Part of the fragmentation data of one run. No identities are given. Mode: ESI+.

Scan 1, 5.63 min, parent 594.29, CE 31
mz 216.80; int 11 / mz 288.34; int 12 / mz 289.08; int 57 / mz 360.89; int 22 / mz 432.80; int 17
mz 504.86; int 14 / mz 561.48; int 9 / mz 562.46; int 6 / mz 576.18; int 7 / mz 577.12; int 100

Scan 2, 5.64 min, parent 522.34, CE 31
mz 216.30; int 7 / mz 216.92; int 8 / mz 288.30; int 7 / mz 288.94; int 37 / mz 361.12; int 10
mz 433.13; int 8 / mz 489.38; int 8 / mz 503.35; int 9 / mz 504.94; int 100 / mz 522.71; int 6

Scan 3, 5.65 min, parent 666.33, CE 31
mz 216.69; int 14 / mz 288.98; int 69 / mz 360.82; int 29 / mz 431.40; int 20 / mz 432.90; int 32
mz 505.06; int 18 / mz 576.29; int 9 / mz 577.07; int 9 / mz 648.18; int 19 / mz 649.17; int 100

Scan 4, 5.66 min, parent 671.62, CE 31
mz 290.12; int 14 / mz 303.33; int 100 / mz 435.23; int 18 / mz 547.41; int 13 / mz 595.09; int 13
mz 599.52; int 17 / mz 639.56; int 18 / mz 650.21; int 15 / mz 652.85; int 21 / mz 653.67; int 16

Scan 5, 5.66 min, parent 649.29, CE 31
mz 279.05; int 34 / mz 321.41; int 23 / mz 373.45; int 39 / mz 586.79; int 31 / mz 603.43; int 30
mz 616.37; int 100 / mz 617.56; int 43 / mz 631.10; int 65 / mz 638.74; int 34 / mz 647.48; int 70

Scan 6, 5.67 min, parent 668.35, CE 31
mz 289.03; int 41 / mz 289.95; int 30 / mz 360.97; int 15 / mz 362.03; int 14 / mz 433.02; int 16
mz 434.04; int 17 / mz 506.05; int 13 / mz 577.68; int 12 / mz 649.40; int 23 / mz 650.09; int 100

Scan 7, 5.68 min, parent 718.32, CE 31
mz 417.14; int 16 / mz 431.19; int 27 / mz 481.23; int 11 / mz 577.45; int 100 / mz 645.50; int 28
mz 646.50; int 17 / mz 671.52; int 10 / mz 685.80; int 9 / mz 699.41; int 21 / mz 700.39; int 9

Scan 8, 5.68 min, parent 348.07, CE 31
mz 223.10; int 4 / mz 291.13; int 3 / mz 315.19; int 2 / mz 317.29; int 2 / mz 329.21; int 3
mz 331.00; int 100

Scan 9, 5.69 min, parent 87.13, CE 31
mz 55.16; int 100 / mz 57.16; int 8 / mz 69.07; int 63

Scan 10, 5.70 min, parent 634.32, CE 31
mz 327.39; int 27 / mz 328.26; int 37 / mz 329.37; int 78 / mz 601.40; int 100 / mz 602.30; int 34
mz 605.37; int 29 / mz 614.64; int 32 / mz 615.54; int 71 / mz 616.48; int 67 / mz 617.61; int 55

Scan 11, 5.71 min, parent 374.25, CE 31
mz 283.21; int 16 / mz 312.98; int 41 / mz 329.27; int 24 / mz 339.18; int 16 / mz 341.00; int 100
mz 342.22; int 27 / mz 355.15; int 47 / mz 356.21; int 35 / mz 357.21; int 59 / mz 364.71; int 16

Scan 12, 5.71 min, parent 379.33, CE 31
mz 144.40; int 3 / mz 145.04; int 11 / mz 146.06; int 3 / mz 216.35; int 13 / mz 288.82; int 21
mz 319.21; int 3 / mz 346.15; int 8 / mz 347.15; int 10 / mz 360.96; int 100 / mz 361.93; int 24

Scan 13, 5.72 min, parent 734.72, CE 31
mz 577.57; int 15 / mz 578.50; int 100 / mz 645.52; int 19 / mz 670.30; int 17 / mz 687.48; int 15
mz 701.51; int 47 / mz 702.40; int 29 / mz 703.30; int 38 / mz 715.45; int 61 / mz 716.60; int 51

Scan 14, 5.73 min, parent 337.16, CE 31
mz 171.02; int 69 / mz 185.01; int 56 / mz 199.09; int 34 / mz 209.08; int 14 / mz 211.05; int 44
mz 213.11; int 14 / mz 225.11; int 100 / mz 239.07; int 94 / mz 253.08; int 33 / mz 267.18; int 15

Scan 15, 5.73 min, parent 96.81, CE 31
mz 69.17; int 49 / mz 79.16; int 100

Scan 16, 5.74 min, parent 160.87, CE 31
mz 116.97; int 5 / mz 128.20; int 7 / mz 129.03; int 100 / mz 142.17; int 2 / mz 143.03; int 5

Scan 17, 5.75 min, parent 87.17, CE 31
mz 55.15; int 100 / mz 57.15; int 9 / mz 59.06; int 2 / mz 69.07; int 53

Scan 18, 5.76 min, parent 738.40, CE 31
mz 288.38; int 21 / mz 288.98; int 89 / mz 360.40; int 14 / mz 361.10; int 30 / mz 432.95; int 52
mz 504.96; int 43 / mz 576.88; int 28 / mz 649.10; int 19 / mz 720.48; int 22 / mz 721.18; int 100

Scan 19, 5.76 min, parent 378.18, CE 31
mz 145.02; int 17 / mz 180.95; int 14 / mz 216.59; int 23 / mz 225.17; int 28 / mz 260.77; int 8
mz 288.34; int 12 / mz 289.07; int 24 / mz 345.29; int 8 / mz 347.30; int 12 / mz 360.90; int 100

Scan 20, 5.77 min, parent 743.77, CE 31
mz 290.87; int 35 / mz 508.30; int 26 / mz 598.62; int 31 / mz 601.55; int 52 / mz 602.83; int 34
mz 603.68; int 47 / mz 683.55; int 30 / mz 696.71; int 24 / mz 707.51; int 31 / mz 725.17; int 100

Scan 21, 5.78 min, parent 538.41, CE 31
mz 281.21; int 48 / mz 282.10; int 28 / mz 477.24; int 9 / mz 503.98; int 17 / mz 505.25; int 43
mz 506.24; int 15 / mz 507.38; int 19 / mz 519.73; int 100 / mz 520.60; int 39 / mz 521.21; int 23

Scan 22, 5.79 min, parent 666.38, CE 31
mz 359.24; int 84 / mz 385.32; int 62 / mz 491.37; int 57 / mz 604.83; int 34 / mz 609.38; int 33
mz 633.39; int 100 / mz 634.48; int 71 / mz 647.50; int 79 / mz 648.69; int 51 / mz 649.46; int 46

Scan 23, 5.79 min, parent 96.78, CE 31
mz 55.06; int 100 / mz 69.11; int 35 / mz 79.39; int 14

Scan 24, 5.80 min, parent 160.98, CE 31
mz 117.11; int 6 / mz 128.02; int 6 / mz 129.03; int 100 / mz 143.09; int 6

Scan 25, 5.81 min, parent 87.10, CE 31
mz 55.08; int 100 / mz 57.09; int 11 / mz 69.07; int 58 / mz 87.11; int 2

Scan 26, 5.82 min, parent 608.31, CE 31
mz 285.40; int 4 / mz 339.30; int 12 / mz 340.32; int 14 / mz 557.47; int 4 / mz 558.44; int 5
mz 572.32; int 42 / mz 575.56; int 10 / mz 589.25; int 20 / mz 590.24; int 100 / mz 591.30; int 24

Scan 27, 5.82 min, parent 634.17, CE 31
mz 492.43; int 86 / mz 573.79; int 23 / mz 574.99; int 31 / mz 600.70; int 38 / mz 601.55; int 100
mz 603.55; int 46 / mz 614.87; int 63 / mz 615.60; int 61 / mz 616.54; int 69 / mz 632.57; int 47

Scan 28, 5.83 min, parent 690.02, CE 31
mz 351.20; int 98 / mz 407.34; int 25 / mz 545.31; int 34 / mz 629.73; int 25 / mz 656.43; int 29
mz 657.55; int 85 / mz 670.45; int 33 / mz 671.40; int 100 / mz 672.56; int 46 / mz 689.70; int 35

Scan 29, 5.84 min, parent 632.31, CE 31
mz 393.18; int 100 / mz 394.37; int 23 / mz 395.28; int 71 / mz 413.02; int 23 / mz 589.39; int 17
mz 599.44; int 96 / mz 600.51; int 40 / mz 601.49; int 17 / mz 613.39; int 54 / mz 617.25; int 26

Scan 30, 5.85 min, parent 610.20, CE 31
mz 267.06; int 5 / mz 281.18; int 3 / mz 355.04; int 32 / mz 560.26; int 7 / mz 577.46; int 6
mz 591.30; int 37 / mz 592.20; int 100

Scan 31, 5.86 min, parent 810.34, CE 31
mz 288.25; int 15 / mz 288.98; int 100 / mz 360.99; int 33 / mz 432.05; int 14 / mz 432.96; int 54
mz 504.95; int 37 / mz 577.10; int 21 / mz 649.01; int 20 / mz 749.33; int 20 / mz 793.16; int 88

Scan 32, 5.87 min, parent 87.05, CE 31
mz 55.05; int 100 / mz 57.08; int 9 / mz 69.07; int 56

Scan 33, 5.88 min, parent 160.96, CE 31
mz 117.16; int 2 / mz 128.96; int 100 / mz 143.07; int 4

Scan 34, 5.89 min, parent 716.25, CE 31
mz 410.98; int 17 / mz 451.28; int 19 / mz 527.44; int 85 / mz 575.43; int 100 / mz 641.64; int 15
mz 642.53; int 20 / mz 682.75; int 19 / mz 683.77; int 41 / mz 696.72; int 15 / mz 697.75; int 20

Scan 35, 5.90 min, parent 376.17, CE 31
mz 359.09; int 100

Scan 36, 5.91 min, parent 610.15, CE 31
mz 326.40; int 4 / mz 327.29; int 5 / mz 355.11; int 7 / mz 559.53; int 5 / mz 563.35; int 6
mz 576.70; int 7 / mz 577.40; int 22 / mz 578.29; int 7 / mz 591.22; int 100 / mz 592.27; int 34

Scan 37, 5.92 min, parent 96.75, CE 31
mz 55.14; int 100 / mz 67.32; int 81 / mz 69.18; int 59

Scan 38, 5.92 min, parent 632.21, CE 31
mz 264.41; int 55 / mz 341.51; int 36 / mz 575.27; int 36 / mz 585.55; int 46 / mz 597.50; int 36
mz 599.40; int 100 / mz 602.57; int 34 / mz 612.80; int 35 / mz 613.52; int 70 / mz 615.51; int 75

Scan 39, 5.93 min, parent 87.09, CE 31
mz 55.06; int 100 / mz 57.10; int 8 / mz 69.08; int 63 / mz 87.12; int 3

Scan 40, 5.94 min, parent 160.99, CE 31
mz 117.11; int 3 / mz 128.12; int 5 / mz 129.01; int 100 / mz 142.03; int 2 / mz 143.06; int 5

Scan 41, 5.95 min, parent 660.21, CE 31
mz 291.21; int 31 / mz 605.69; int 28 / mz 613.54; int 34 / mz 615.65; int 51 / mz 627.60; int 97
mz 628.72; int 58 / mz 635.77; int 34 / mz 641.45; int 100 / mz 642.69; int 56 / mz 660.08; int 27

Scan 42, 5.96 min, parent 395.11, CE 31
mz 152.20; int 10 / mz 153.10; int 100 / mz 264.28; int 19 / mz 264.95; int 32 / mz 362.35; int 5
mz 363.29; int 6 / mz 364.21; int 3 / mz 376.48; int 3 / mz 377.37; int 2 / mz 395.30; int 3

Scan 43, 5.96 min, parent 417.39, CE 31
mz 192.45; int 9 / mz 305.26; int 100 / mz 306.09; int 22 / mz 325.35; int 5 / mz 371.34; int 15
mz 376.60; int 7 / mz 384.14; int 6 / mz 385.08; int 6 / mz 398.55; int 9 / mz 399.43; int 9

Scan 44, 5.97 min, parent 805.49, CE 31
mz 522.51; int 33 / mz 743.35; int 32 / mz 747.26; int 100 / mz 773.54; int 30 / mz 774.55; int 42
mz 785.37; int 53 / mz 786.78; int 55 / mz 787.66; int 33 / mz 788.95; int 44 / mz 805.65; int 30

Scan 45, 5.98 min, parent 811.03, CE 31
mz 417.26; int 100

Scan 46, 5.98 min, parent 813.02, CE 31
mz 417.31; int 100 / mz 418.41; int 13

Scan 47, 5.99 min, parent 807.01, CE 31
mz 524.11; int 100 / mz 608.94; int 61 / mz 643.24; int 62 / mz 644.73; int 75 / mz 665.66; int 68
mz 683.35; int 73 / mz 716.58; int 52 / mz 788.19; int 59 / mz 789.63; int 56 / mz 806.62; int 85

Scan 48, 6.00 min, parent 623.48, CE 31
mz 314.16; int 6 / mz 370.10; int 13 / mz 370.85; int 4 / mz 424.47; int 2 / mz 426.26; int 100
mz 453.12; int 2 / mz 475.14; int 3 / mz 515.03; int 2 / mz 587.18; int 5

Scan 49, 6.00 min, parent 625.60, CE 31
mz 315.05; int 7 / mz 316.13; int 4 / mz 370.45; int 8 / mz 371.38; int 16 / mz 372.31; int 7
mz 426.55; int 60 / mz 427.42; int 100 / mz 428.32; int 47 / mz 477.16; int 2 / mz 589.28; int 2

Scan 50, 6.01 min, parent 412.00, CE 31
mz 350.82; int 100 / mz 351.87; int 31 / mz 352.88; int 53 / mz 365.79; int 74 / mz 366.90; int 45
mz 367.92; int 33 / mz 369.07; int 50 / mz 379.07; int 32 / mz 379.92; int 24 / mz 395.67; int 25

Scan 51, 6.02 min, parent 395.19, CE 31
mz 153.02; int 100 / mz 264.12; int 7 / mz 264.92; int 27

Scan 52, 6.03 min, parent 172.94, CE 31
mz 140.97; int 100

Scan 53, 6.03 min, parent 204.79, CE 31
mz 159.98; int 4 / mz 160.97; int 100 / mz 169.91; int 20 / mz 171.94; int 3 / mz 172.96; int 21
mz 176.96; int 4 / mz 178.97; int 24 / mz 186.18; int 3 / mz 187.08; int 45 / mz 187.85; int 3

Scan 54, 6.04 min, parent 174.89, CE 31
mz 142.92; int 100

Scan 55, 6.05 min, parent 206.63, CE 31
mz 151.16; int 11 / mz 161.00; int 17 / mz 161.96; int 10 / mz 163.04; int 43 / mz 173.99; int 62
mz 174.95; int 100 / mz 176.96; int 24 / mz 179.06; int 21 / mz 189.15; int 23 / mz 195.05; int 14

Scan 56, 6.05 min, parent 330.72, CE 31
mz 297.76; int 33 / mz 298.77; int 100 / mz 315.86; int 5 / mz 316.60; int 8

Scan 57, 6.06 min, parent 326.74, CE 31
mz 281.01; int 3 / mz 294.74; int 100 / mz 312.54; int 10

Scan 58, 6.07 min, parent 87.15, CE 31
mz 55.07; int 100 / mz 57.17; int 7 / mz 69.17; int 52

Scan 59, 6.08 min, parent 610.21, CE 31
mz 311.34; int 9 / mz 339.24; int 13 / mz 355.07; int 6 / mz 560.47; int 4 / mz 573.48; int 14
mz 574.51; int 52 / mz 575.52; int 9 / mz 591.16; int 66 / mz 592.24; int 100 / mz 593.42; int 13

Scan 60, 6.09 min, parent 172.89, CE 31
mz 141.03; int 100

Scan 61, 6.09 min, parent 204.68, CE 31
mz 160.06; int 7 / mz 160.96; int 100 / mz 169.20; int 7 / mz 170.10; int 17 / mz 171.99; int 11
mz 176.98; int 6 / mz 178.96; int 35 / mz 186.01; int 24 / mz 187.09; int 62 / mz 188.05; int 5

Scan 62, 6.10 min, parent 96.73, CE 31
mz 69.13; int 100 / mz 79.16; int 91

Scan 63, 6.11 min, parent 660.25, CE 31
mz 269.32; int 9 / mz 287.29; int 17 / mz 338.74; int 15 / mz 339.35; int 88 / mz 361.41; int 11
mz 624.49; int 14 / mz 625.69; int 21 / mz 641.49; int 9 / mz 642.51; int 36 / mz 643.51; int 100

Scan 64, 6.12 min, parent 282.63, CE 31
mz 223.03; int 25 / mz 236.18; int 21 / mz 236.99; int 38 / mz 239.06; int 32 / mz 247.04; int 18
mz 249.32; int 16 / mz 250.01; int 63 / mz 251.05; int 93 / mz 264.27; int 24 / mz 265.09; int 100

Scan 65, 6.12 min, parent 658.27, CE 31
mz 608.46; int 42 / mz 612.05; int 82 / mz 613.18; int 79 / mz 624.87; int 88 / mz 625.58; int 100
mz 627.02; int 36 / mz 628.47; int 37 / mz 639.49; int 91 / mz 640.44; int 88 / mz 641.46; int 60

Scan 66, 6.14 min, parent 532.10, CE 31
mz 467.31; int 17 / mz 469.14; int 33 / mz 471.04; int 35 / mz 484.90; int 30 / mz 487.25; int 18
mz 499.15; int 64 / mz 503.17; int 29 / mz 513.32; int 100 / mz 514.47; int 43 / mz 515.43; int 19

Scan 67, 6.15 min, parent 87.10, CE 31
mz 55.09; int 100 / mz 57.12; int 8 / mz 69.08; int 50

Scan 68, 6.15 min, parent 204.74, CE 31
mz 160.17; int 8 / mz 160.99; int 100 / mz 169.01; int 11 / mz 170.10; int 24 / mz 172.01; int 19
mz 173.02; int 7 / mz 178.98; int 28 / mz 186.09; int 41 / mz 187.06; int 71 / mz 188.06; int 4

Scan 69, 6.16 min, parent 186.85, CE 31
mz 111.15; int 16 / mz 123.21; int 11 / mz 126.24; int 13 / mz 128.98; int 15 / mz 143.09; int 19
mz 154.20; int 26 / mz 155.01; int 86 / mz 168.10; int 27 / mz 169.02; int 100 / mz 170.05; int 19

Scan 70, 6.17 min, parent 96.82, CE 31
mz 55.05; int 26 / mz 69.22; int 33 / mz 79.16; int 100 / mz 96.90; int 11

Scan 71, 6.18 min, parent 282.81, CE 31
mz 153.05; int 63 / mz 223.05; int 23 / mz 236.97; int 43 / mz 237.97; int 17 / mz 239.15; int 19
mz 249.96; int 68 / mz 251.06; int 64 / mz 263.88; int 27 / mz 265.06; int 100 / mz 267.09; int 18

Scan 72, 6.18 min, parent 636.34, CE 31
mz 492.43; int 38 / mz 589.23; int 76 / mz 600.79; int 36 / mz 601.48; int 36 / mz 603.45; int 64
mz 604.46; int 32 / mz 612.97; int 33 / mz 617.30; int 58 / mz 618.26; int 100 / mz 620.93; int 31

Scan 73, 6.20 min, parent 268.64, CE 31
mz 222.00; int 29 / mz 223.06; int 100 / mz 223.93; int 17 / mz 224.95; int 64 / mz 236.08; int 53
mz 237.04; int 41 / mz 241.01; int 18 / mz 249.96; int 38 / mz 251.10; int 51 / mz 253.23; int 18

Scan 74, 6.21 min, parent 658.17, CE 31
mz 596.46; int 60 / mz 611.54; int 52 / mz 614.48; int 58 / mz 615.91; int 48 / mz 625.74; int 100
mz 626.52; int 41 / mz 638.39; int 41 / mz 639.16; int 39 / mz 640.88; int 51 / mz 641.63; int 63

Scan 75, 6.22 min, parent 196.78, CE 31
mz 151.05; int 12 / mz 152.96; int 16 / mz 154.10; int 12 / mz 163.96; int 53 / mz 165.08; int 24
mz 166.98; int 100 / mz 168.06; int 11 / mz 178.05; int 38 / mz 179.07; int 43 / mz 183.07; int 11

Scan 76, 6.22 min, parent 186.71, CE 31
mz 111.06; int 15 / mz 123.25; int 15 / mz 126.19; int 10 / mz 141.07; int 10 / mz 143.07; int 43
mz 154.05; int 22 / mz 155.04; int 63 / mz 159.00; int 14 / mz 168.21; int 31 / mz 169.06; int 100

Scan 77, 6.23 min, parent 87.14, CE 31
mz 55.09; int 100 / mz 57.09; int 10 / mz 69.13; int 53

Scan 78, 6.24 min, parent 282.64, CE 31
mz 176.97; int 21 / mz 223.09; int 36 / mz 237.03; int 62 / mz 238.15; int 21 / mz 239.11; int 31
mz 249.99; int 75 / mz 250.99; int 100 / mz 253.02; int 35 / mz 264.05; int 40 / mz 265.09; int 88

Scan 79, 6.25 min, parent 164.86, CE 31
mz 132.19; int 4 / mz 133.06; int 100

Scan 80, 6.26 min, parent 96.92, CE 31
mz 55.14; int 34 / mz 69.06; int 31 / mz 79.05; int 100 / mz 81.92; int 5

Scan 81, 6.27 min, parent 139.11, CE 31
mz 107.04; int 64 / mz 121.06; int 100 / mz 125.00; int 13 / mz 139.02; int 13

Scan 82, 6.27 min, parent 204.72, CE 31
mz 160.09; int 13 / mz 160.96; int 100 / mz 170.04; int 15 / mz 172.02; int 24 / mz 172.98; int 19
mz 174.98; int 10 / mz 177.01; int 9 / mz 179.01; int 27 / mz 186.04; int 36 / mz 187.04; int 60

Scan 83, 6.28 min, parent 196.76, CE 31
mz 163.94; int 100 / mz 164.98; int 2 / mz 178.03; int 3 / mz 179.05; int 3

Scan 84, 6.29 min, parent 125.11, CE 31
mz 93.13; int 8 / mz 107.05; int 100 / mz 124.99; int 8

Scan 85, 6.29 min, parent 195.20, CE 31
mz 135.12; int 43 / mz 151.14; int 69 / mz 152.11; int 48 / mz 162.98; int 77 / mz 163.98; int 45
mz 165.00; int 91 / mz 166.00; int 95 / mz 168.11; int 42 / mz 177.02; int 71 / mz 178.12; int 100

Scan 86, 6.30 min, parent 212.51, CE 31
mz 166.02; int 29 / mz 166.99; int 16 / mz 168.11; int 12 / mz 169.11; int 19 / mz 179.98; int 24
mz 181.08; int 43 / mz 182.06; int 12 / mz 184.04; int 14 / mz 194.01; int 32 / mz 195.08; int 100

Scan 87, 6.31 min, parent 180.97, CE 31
mz 132.12; int 4 / mz 133.16; int 68 / mz 134.12; int 100 / mz 135.08; int 27 / mz 148.02; int 4
mz 148.96; int 88 / mz 152.08; int 4 / mz 161.00; int 3 / mz 162.06; int 6 / mz 163.15; int 6

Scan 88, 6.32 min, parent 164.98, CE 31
mz 118.02; int 5 / mz 132.01; int 21 / mz 133.01; int 100 / mz 133.95; int 12

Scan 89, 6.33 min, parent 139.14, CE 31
mz 95.15; int 2 / mz 107.03; int 56 / mz 121.04; int 100 / mz 125.05; int 12 / mz 139.05; int 12

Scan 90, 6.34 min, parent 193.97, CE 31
mz 135.09; int 12 / mz 146.99; int 36 / mz 148.98; int 100 / mz 150.06; int 12 / mz 160.99; int 30
mz 161.94; int 98 / mz 165.04; int 35 / mz 166.02; int 12 / mz 175.03; int 47 / mz 176.08; int 18

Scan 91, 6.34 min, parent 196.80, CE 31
mz 164.06; int 100

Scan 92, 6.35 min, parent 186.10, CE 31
mz 110.15; int 29 / mz 139.15; int 6 / mz 153.30; int 13 / mz 153.90; int 100 / mz 157.04; int 7
mz 167.04; int 31 / mz 168.10; int 10 / mz 169.03; int 13 / mz 169.99; int 7 / mz 171.81; int 7

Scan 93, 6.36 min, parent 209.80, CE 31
mz 139.12; int 10 / mz 163.02; int 5 / mz 163.94; int 7 / mz 167.05; int 11 / mz 177.07; int 12
mz 177.94; int 100 / mz 179.93; int 7 / mz 182.05; int 6 / mz 191.05; int 7 / mz 192.04; int 8

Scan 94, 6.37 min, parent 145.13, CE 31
mz 85.12; int 25 / mz 86.15; int 2 / mz 98.06; int 2 / mz 99.13; int 23 / mz 100.16; int 2
mz 101.01; int 6 / mz 101.97; int 5 / mz 127.07; int 100

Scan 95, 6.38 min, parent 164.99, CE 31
mz 118.00; int 11 / mz 131.98; int 46 / mz 133.00; int 100 / mz 133.98; int 27 / mz 149.90; int 3

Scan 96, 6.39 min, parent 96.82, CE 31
mz 55.08; int 21 / mz 69.15; int 83 / mz 79.09; int 100 / mz 97.00; int 4

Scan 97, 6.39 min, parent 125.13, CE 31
mz 93.08; int 11 / mz 107.03; int 100 / mz 125.02; int 10

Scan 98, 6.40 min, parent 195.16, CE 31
mz 151.07; int 57 / mz 161.97; int 100 / mz 162.98; int 76 / mz 164.04; int 80 / mz 164.95; int 44
mz 165.98; int 56 / mz 167.15; int 50 / mz 176.15; int 43 / mz 177.05; int 71 / mz 178.06; int 66

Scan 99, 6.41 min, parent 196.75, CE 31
mz 163.97; int 100

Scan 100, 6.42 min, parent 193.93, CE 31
mz 147.05; int 17 / mz 148.05; int 4 / mz 148.99; int 30 / mz 150.00; int 4 / mz 161.12; int 15
mz 161.95; int 100 / mz 165.08; int 13 / mz 174.99; int 19 / mz 176.04; int 8 / mz 179.89; int 5

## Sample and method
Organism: Rattus norvegicus
MS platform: Thermo Q Exactive Orbitrap
Study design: Study of cerebral metabolite pools in rat brain after acute cocaine injection and after withdrawal following repeated cocaine, compared with controls.
Material: brain tissue
Method: positive mode, reversed phase C18-PFP
This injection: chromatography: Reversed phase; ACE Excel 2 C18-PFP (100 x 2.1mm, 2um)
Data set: Cocaine administration and withdrawal
